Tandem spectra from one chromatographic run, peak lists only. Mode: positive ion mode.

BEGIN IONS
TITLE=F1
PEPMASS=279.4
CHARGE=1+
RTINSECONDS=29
57.1 14
71.0 7
95.2 11
118.1 13
121.2 12
149.2 174
167.2 9
172.1 36
173.1 9
173.5 15
188.1 12
190.9 8
193.1 12
198.1 14
198.2 8
201.2 93
201.3 11
216.1 58
216.2 31
219.3 328
219.3 12
219.4 11
220.3 14
234.2 11
239.2 9
247.4 12
256.1 11
279.1 7
279.4 999
279.4 14
279.5 12
279.5 17
END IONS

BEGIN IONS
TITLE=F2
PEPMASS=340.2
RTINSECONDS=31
68.8 62
77.4 49
79.9 49
81.3 47
99.9 54
100.0 51
105.7 54
139.4 50
173.5 294
201.4 64
213.1 53
263.1 90
273.3 57
279.1 124
289.1 270
294.2 66
295.2 77
307.2 999
308.2 58
317.2 111
330.2 87
335.2 114
END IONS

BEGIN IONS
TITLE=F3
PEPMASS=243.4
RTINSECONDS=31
55.1 86
81.2 137
85.0 218
95.2 173
105.2 121
109.2 73
109.2 107
116.1 245
117.1 64
119.2 76
123.2 94
132.1 999
133.1 285
134.1 268
134.1 99
144.1 109
147.3 181
150.1 587
151.1 236
155.1 72
160.1 468
161.1 268
162.2 252
165.3 106
173.2 87
173.5 145
178.2 563
179.2 463
180.2 82
180.2 73
193.3 110
202.2 67
207.3 76
229.4 171
229.4 85
243.4 77
END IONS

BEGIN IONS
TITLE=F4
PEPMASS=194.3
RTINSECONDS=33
58.1 98
71.0 356
71.0 63
72.0 29
79.1 18
84.1 18
89.0 240
89.1 53
95.4 18
102.1 26
102.4 16
107.2 66
110.1 20
112.1 999
113.1 37
113.2 18
114.1 17
130.1 197
130.1 43
135.2 444
135.2 18
149.2 34
153.1 34
153.2 25
171.1 147
171.1 24
173.5 21
173.5 29
177.1 24
187.9 18
189.1 114
194.1 102
194.3 26
194.3 19
194.3 494
194.3 28
END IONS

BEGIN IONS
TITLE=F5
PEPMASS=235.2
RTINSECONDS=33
57.1 15
73.0 20
81.2 18
91.0 13
93.2 15
107.2 17
109.2 12
114.1 124
119.2 17
132.1 60
133.2 13
147.2 17
153.1 12
155.0 11
155.1 18
161.2 17
171.1 122
173.5 29
175.2 23
175.3 16
189.1 626
194.1 502
207.1 52
208.2 16
212.2 999
230.2 11
235.2 84
235.3 17
235.4 44
235.4 31
235.4 14
END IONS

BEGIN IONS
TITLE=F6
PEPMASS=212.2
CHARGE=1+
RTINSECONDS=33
69.0 53
71.0 45
89.0 338
102.1 45
105.0 35
107.1 110
107.6 38
111.5 39
112.1 58
114.1 44
115.1 49
120.2 83
129.1 63
130.1 73
130.1 999
130.1 56
132.1 104
148.1 147
148.1 84
148.1 232
148.2 236
152.3 110
153.1 605
161.1 68
171.1 271
171.2 66
171.2 492
173.5 106
180.3 40
189.1 264
189.2 45
194.1 363
212.2 298
212.3 37
212.3 40
212.4 38
END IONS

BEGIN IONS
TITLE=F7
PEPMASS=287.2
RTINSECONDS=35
63.1 27
65.2 20
70.5 20
78.7 26
87.8 22
90.3 22
95.2 39
113.2 28
135.3 24
141.2 19
164.9 19
173.5 79
177.3 25
181.1 59
205.3 21
208.1 40
209.1 132
225.1 24
226.1 159
227.1 999
237.1 60
241.1 25
241.4 23
250.2 77
251.4 21
254.1 40
255.1 227
265.1 125
273.5 33
282.2 65
283.2 323
287.4 50
END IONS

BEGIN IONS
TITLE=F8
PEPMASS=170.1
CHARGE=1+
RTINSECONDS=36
55.1 17
56.0 245
71.0 17
83.1 24
83.2 18
88.2 17
92.1 39
93.1 51
97.1 52
110.2 16
111.2 20
115.1 999
116.8 16
125.2 16
128.2 36
129.1 386
129.1 17
138.1 65
147.1 255
147.1 28
155.7 14
170.1 37
170.2 25
170.3 220
170.3 44
170.3 28
END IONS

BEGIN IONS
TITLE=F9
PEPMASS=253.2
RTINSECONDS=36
69.1 28
81.2 26
93.2 27
95.2 38
109.2 23
114.1 35
119.2 32
125.2 29
126.1 53
132.1 364
150.1 95
155.1 21
167.1 18
171.1 236
173.2 18
173.5 52
175.3 24
179.3 23
184.1 20
184.2 16
185.1 29
186.1 20
189.1 151
193.3 33
194.1 514
202.1 26
212.1 55
212.2 999
221.3 25
230.2 53
230.2 309
235.4 25
253.2 18
253.4 27
253.4 38
253.4 30
END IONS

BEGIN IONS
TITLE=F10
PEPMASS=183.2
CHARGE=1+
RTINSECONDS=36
57.0 143
60.0 13
73.0 215
91.0 113
95.2 18
109.1 18
114.1 999
119.1 16
119.1 86
123.2 40
132.1 537
137.1 16
142.1 125
142.1 20
151.2 13
155.1 72
160.1 188
183.2 17
183.3 15
END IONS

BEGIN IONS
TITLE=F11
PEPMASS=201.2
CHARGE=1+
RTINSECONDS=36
57.0 40
60.1 27
71.0 11
73.0 32
81.2 29
91.0 17
95.2 23
114.1 107
115.1 20
116.1 419
119.2 10
123.2 41
132.1 999
133.1 16
134.1 53
137.3 12
138.1 18
142.1 31
150.1 188
151.2 28
155.1 25
156.1 24
160.1 312
173.2 11
178.1 17
178.2 83
201.3 14
END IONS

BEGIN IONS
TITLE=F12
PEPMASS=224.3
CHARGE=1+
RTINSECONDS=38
57.0 60
58.1 12
73.0 106
79.1 19
91.0 60
91.1 11
93.2 63
98.1 10
114.1 999
115.1 10
119.1 13
121.2 24
132.1 471
133.1 20
137.1 12
142.1 326
155.1 68
156.1 57
157.1 10
160.1 507
161.1 11
165.2 39
178.1 31
178.2 15
183.2 59
201.2 34
224.4 103
END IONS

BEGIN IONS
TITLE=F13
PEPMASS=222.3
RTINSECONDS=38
55.0 85
56.0 23
58.1 138
59.1 24
71.0 57
89.0 34
91.1 75
96.1 66
97.1 52
111.0 19
112.1 999
113.1 83
117.1 24
118.2 36
119.2 146
130.1 173
135.2 98
136.1 27
136.1 28
140.1 581
141.1 77
148.2 24
158.1 254
159.1 40
163.2 62
173.5 22
173.5 27
176.1 24
178.3 111
181.3 131
194.0 21
199.0 19
212.5 19
222.3 312
222.4 34
222.4 38
END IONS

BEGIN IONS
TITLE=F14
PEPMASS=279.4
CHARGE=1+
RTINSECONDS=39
57.1 28
76.8 10
81.2 12
85.0 19
93.7 12
107.2 11
109.2 11
109.2 11
118.1 12
135.2 11
145.2 11
149.2 184
159.3 10
172.1 44
173.5 53
191.2 10
192.0 10
197.1 12
201.2 15
216.1 22
216.2 51
219.3 435
220.3 17
234.2 45
234.2 11
238.2 9
239.2 10
256.1 11
279.4 999
279.4 10
279.4 14
279.5 10
END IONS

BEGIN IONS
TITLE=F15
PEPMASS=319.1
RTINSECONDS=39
60.4 36
68.5 31
89.1 36
104.6 31
114.1 48
165.9 30
169.9 35
173.5 103
181.0 34
188.1 48
199.1 219
209.0 52
209.1 68
216.1 58
219.0 33
221.7 33
227.1 344
232.1 31
237.1 41
237.1 46
245.1 249
247.1 286
250.1 191
255.1 999
255.1 37
265.1 32
268.2 164
273.1 413
275.1 44
278.1 81
278.2 146
278.2 36
296.2 130
299.1 50
309.1 108
319.5 37
END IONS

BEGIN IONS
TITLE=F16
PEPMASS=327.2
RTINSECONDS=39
95.1 54
95.1 27
99.1 357
115.2 24
117.4 24
143.0 26
146.2 24
152.2 44
153.2 35
161.3 29
173.5 125
175.2 86
207.1 143
208.1 44
215.2 28
225.1 881
226.1 230
228.3 28
233.3 88
235.1 65
245.1 29
248.2 59
251.3 42
253.1 372
254.1 87
263.1 316
264.1 77
281.2 999
282.2 308
286.2 46
288.7 25
303.3 24
304.2 72
304.2 51
327.4 346
327.6 37
END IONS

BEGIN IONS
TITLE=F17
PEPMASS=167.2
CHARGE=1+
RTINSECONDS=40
55.1 53
56.9 14
57.0 120
57.1 61
69.1 16
75.1 33
79.1 64
81.2 47
84.0 17
85.0 999
91.1 34
93.2 87
95.1 47
103.1 32
103.1 47
103.1 228
107.2 45
107.2 148
109.2 95
111.2 32
117.1 16
121.1 126
121.2 67
126.1 21
126.1 41
139.2 84
144.1 22
144.1 53
149.2 47
149.2 92
167.2 69
167.3 87
END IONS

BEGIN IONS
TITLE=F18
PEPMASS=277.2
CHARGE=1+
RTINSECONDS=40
71.1 36
73.9 38
91.8 40
99.8 36
112.0 82
114.1 66
146.0 163
157.2 37
164.0 808
171.1 122
173.5 45
173.5 103
174.0 605
175.3 43
182.1 65
189.1 53
192.1 833
194.1 255
195.1 146
196.1 81
198.1 68
203.3 45
210.1 42
212.1 82
214.2 37
215.1 96
217.3 59
217.3 46
224.1 59
236.1 609
245.4 42
254.1 999
259.1 87
277.2 225
277.4 48
277.4 60
END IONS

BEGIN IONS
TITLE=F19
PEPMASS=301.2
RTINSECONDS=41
85.0 67
95.2 60
135.3 53
157.1 112
173.5 61
173.5 157
181.1 72
191.1 105
191.1 85
199.1 64
201.2 61
205.1 93
209.1 743
209.1 83
209.2 225
214.2 67
219.1 141
219.2 88
219.2 150
219.2 127
220.1 57
227.1 291
232.1 166
233.2 136
237.1 999
237.2 399
237.2 81
237.2 225
238.1 87
242.2 76
255.1 190
255.2 62
260.2 111
260.3 68
263.2 67
279.2 67
END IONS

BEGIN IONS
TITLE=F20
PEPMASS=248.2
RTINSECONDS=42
77.2 11
85.0 27
104.4 10
111.2 14
139.2 13
167.2 13
173.5 31
173.5 12
181.1 15
187.1 16
193.1 16
197.1 154
202.1 11
207.1 13
210.9 10
215.2 25
217.4 16
223.2 15
225.2 999
225.2 16
243.2 33
248.2 103
248.4 18
248.5 18
END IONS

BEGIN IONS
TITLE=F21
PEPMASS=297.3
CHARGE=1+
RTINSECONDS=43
85.0 34
159.1 21
177.1 64
195.1 447
196.1 23
205.1 46
215.1 19
218.2 31
223.2 251
224.2 12
233.2 240
234.2 14
246.2 23
251.2 999
252.2 58
256.2 27
274.2 100
END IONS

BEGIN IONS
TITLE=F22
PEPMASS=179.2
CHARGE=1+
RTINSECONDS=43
56.0 10
57.0 9
65.1 17
79.1 2
97.1 3
97.1 5
97.1 3
102.1 6
115.1 15
115.1 37
118.2 34
120.1 43
128.1 2
128.1 4
133.2 6
133.2 3
136.2 24
138.1 2
138.2 113
143.2 7
156.1 3
161.2 162
178.8 2
179.2 3
179.2 999
179.3 15
END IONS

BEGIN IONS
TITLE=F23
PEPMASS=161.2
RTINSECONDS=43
57.0 17
58.6 12
60.1 23
61.0 10
67.6 35
76.6 32
79.1 23
79.1 35
84.2 263
88.1 163
97.1 30
97.1 134
98.1 21
99.6 15
102.1 17
108.6 15
116.1 25
120.1 267
133.2 11
134.1 17
138.2 999
143.2 19
143.2 17
144.2 73
161.2 161
161.2 10
161.3 12
END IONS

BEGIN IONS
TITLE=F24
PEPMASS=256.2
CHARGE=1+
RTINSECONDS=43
85.0 122
87.1 14
103.1 20
105.1 20
133.0 87
159.1 78
167.1 34
173.5 33
175.3 30
177.1 134
177.1 47
187.1 14
193.2 66
195.1 999
197.2 30
205.1 43
205.1 40
209.3 19
210.2 15
210.2 47
211.2 27
213.2 18
215.1 12
215.2 23
216.2 13
218.2 87
223.2 234
228.2 11
233.2 108
233.2 62
238.2 23
246.2 13
251.2 524
256.2 17
256.3 16
256.5 51
END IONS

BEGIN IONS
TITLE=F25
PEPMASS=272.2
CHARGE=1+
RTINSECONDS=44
85.0 193
90.1 16
91.1 101
103.1 28
113.2 15
118.3 15
133.0 24
146.9 24
159.1 26
159.1 173
173.5 23
177.1 506
178.1 19
187.1 88
190.2 31
191.1 35
195.1 237
200.1 17
205.1 251
206.1 34
209.2 123
210.2 38
211.2 129
215.1 259
218.2 23
223.2 76
229.2 29
233.2 999
233.3 35
234.2 35
239.4 23
246.2 62
251.2 174
251.2 15
252.2 14
256.2 16
END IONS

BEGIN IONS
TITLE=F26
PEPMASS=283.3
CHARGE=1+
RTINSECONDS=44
85.0 57
163.2 21
183.1 10
191.2 154
201.2 24
204.2 16
209.2 12
214.2 13
219.2 22
219.2 999
220.2 64
232.2 187
233.2 13
237.2 146
242.2 97
255.3 13
260.2 12
260.3 393
261.3 28
283.3 28
END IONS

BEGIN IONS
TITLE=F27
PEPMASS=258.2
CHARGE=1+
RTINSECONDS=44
70.1 12
85.0 552
103.1 96
121.1 33
133.1 11
143.1 12
161.1 46
171.1 20
179.1 30
189.1 128
193.2 55
194.2 149
195.2 100
197.1 13
199.1 136
207.1 12
207.2 47
217.2 999
217.2 17
218.2 26
218.2 15
235.2 22
235.2 309
240.2 19
258.4 13
258.4 18
END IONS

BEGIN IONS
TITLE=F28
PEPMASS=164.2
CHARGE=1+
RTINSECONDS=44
59.1 52
77.1 34
82.1 242
100.1 999
118.2 208
123.2 73
128.1 12
136.2 15
141.2 42
146.2 38
END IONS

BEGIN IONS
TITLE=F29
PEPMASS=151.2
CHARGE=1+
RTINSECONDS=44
59.1 14
69.1 259
82.1 118
87.1 398
98.6 10
100.1 685
105.1 550
110.1 57
118.2 449
123.1 129
123.2 49
128.1 999
141.2 66
146.2 459
151.2 109
END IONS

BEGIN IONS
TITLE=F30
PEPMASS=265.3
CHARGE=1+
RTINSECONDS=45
122.2 33
135.1 17
145.1 16
155.1 28
163.2 34
173.1 108
183.1 41
191.2 190
201.2 645
202.2 30
219.2 999
220.2 48
224.2 45
242.2 64
265.4 27
265.4 12
END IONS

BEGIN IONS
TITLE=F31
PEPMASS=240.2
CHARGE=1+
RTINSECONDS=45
54.8 21
61.2 24
66.2 23
69.7 21
70.3 25
85.0 999
103.1 183
114.1 42
116.9 23
121.1 96
126.1 22
130.1 76
133.1 42
134.3 26
143.1 38
146.8 38
146.8 26
146.9 33
158.1 68
161.1 55
169.3 50
171.1 38
173.2 29
173.5 43
189.1 165
194.5 23
199.1 117
199.2 93
199.2 26
207.2 52
212.3 23
216.6 25
217.2 563
235.2 193
240.4 197
240.4 65
END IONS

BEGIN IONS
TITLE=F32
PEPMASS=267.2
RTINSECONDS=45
85.0 16
91.1 56
104.2 45
105.2 40
137.1 11
155.2 17
162.2 12
165.2 40
173.5 12
173.5 13
192.2 19
193.2 207
199.2 11
203.2 35
216.2 17
220.2 51
221.2 999
244.2 142
267.4 105
267.4 208
END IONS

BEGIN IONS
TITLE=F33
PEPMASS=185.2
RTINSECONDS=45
57.0 40
85.0 999
98.1 14
103.1 228
116.1 26
121.1 99
126.1 82
134.1 22
144.1 138
162.2 59
185.3 21
END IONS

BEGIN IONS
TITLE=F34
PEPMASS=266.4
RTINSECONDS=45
60.1 12
69.1 6
73.1 14
83.0 16
85.1 18
87.1 20
91.1 29
97.1 9
99.1 14
104.2 437
127.2 12
137.1 6
146.8 5
146.8 7
147.1 5
164.2 6
165.2 8
174.2 14
175.1 20
185.1 9
191.2 6
192.2 30
193.2 36
201.2 17
202.2 92
203.2 124
219.2 22
220.2 147
221.2 198
225.2 7
225.2 9
226.2 6
243.2 12
244.2 16
266.4 13
266.4 999
END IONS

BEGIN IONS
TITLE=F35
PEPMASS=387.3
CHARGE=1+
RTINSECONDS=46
81.0 26
91.1 999
92.1 10
135.6 11
165.1 196
166.3 10
171.7 11
173.5 25
173.5 51
177.2 14
183.1 16
192.8 11
205.2 649
206.2 76
246.2 16
251.1 13
251.2 82
267.3 31
269.2 51
270.6 10
273.2 66
279.2 106
297.4 11
308.2 11
319.3 399
320.3 134
336.7 11
347.2 12
387.5 30
387.6 27
387.6 71
END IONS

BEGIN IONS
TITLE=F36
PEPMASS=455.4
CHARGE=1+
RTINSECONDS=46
81.0 62
82.4 13
83.0 46
91.1 999
94.5 13
165.1 88
171.2 11
173.5 78
182.7 12
187.6 13
205.2 621
206.2 69
220.2 11
221.2 20
251.2 66
273.2 492
274.2 54
279.2 51
301.2 14
319.3 280
320.3 57
335.1 11
347.2 16
348.2 14
387.3 17
387.3 52
414.7 54
455.6 17
END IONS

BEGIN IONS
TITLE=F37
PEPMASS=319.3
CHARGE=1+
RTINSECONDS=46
63.0 22
63.0 23
68.9 23
73.6 22
81.0 531
88.6 24
91.1 999
103.9 25
110.7 22
114.9 23
120.9 22
133.4 21
142.5 24
146.7 26
146.8 41
146.9 22
156.7 21
165.1 883
173.5 48
182.7 22
183.1 31
200.8 21
202.1 22
205.2 407
221.2 23
245.4 49
251.2 21
251.2 124
264.4 25
279.2 73
307.5 22
319.4 94
319.5 143
319.5 51
319.5 198
END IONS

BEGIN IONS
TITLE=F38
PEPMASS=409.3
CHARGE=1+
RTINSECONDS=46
81.0 75
83.0 33
91.1 999
92.1 14
97.0 10
159.1 278
165.1 127
173.5 22
205.2 246
206.2 27
223.1 13
225.1 13
227.2 188
229.2 11
233.1 19
245.1 11
273.2 11
273.2 346
274.2 47
295.2 11
301.2 12
303.3 20
363.4 78
381.4 57
409.5 25
END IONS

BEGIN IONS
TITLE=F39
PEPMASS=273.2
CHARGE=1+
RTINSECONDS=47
81.0 27
83.0 15
91.1 999
146.2 19
165.1 137
173.5 30
205.2 116
209.1 11
209.2 45
232.2 12
232.3 10
250.2 19
273.4 22
273.4 10
273.4 16
273.4 185
END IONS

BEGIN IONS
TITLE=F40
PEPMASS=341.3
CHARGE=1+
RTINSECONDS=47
81.0 295
83.0 100
85.1 26
91.1 687
96.1 16
97.0 49
99.0 19
115.2 576
117.2 76
146.8 39
146.9 16
149.2 56
162.2 23
165.1 999
167.1 31
173.5 31
173.5 27
201.3 19
204.1 16
205.2 223
206.2 29
213.2 52
223.1 189
225.1 115
231.2 188
233.1 66
245.1 20
249.3 151
273.2 88
281.1 21
281.3 26
283.1 40
341.4 310
341.5 27
341.5 27
341.6 164
END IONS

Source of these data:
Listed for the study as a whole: Synechococcus, environmental samples
Mass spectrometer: Orbitrap ID-X
Preparation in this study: Solid-phase extraction (PPL) of marine DOM and algal extracts; LC-MS/MS on Orbitrap ID-X, positive mode, data-dependent MS2.
Extract: PPL solid-phase extraction
Method: Orbitrap ID-X, positive mode, MS2
Project: DOM Interlab-LCMS 2021 - lab13
Tags: DOM, Interlab study
Accession: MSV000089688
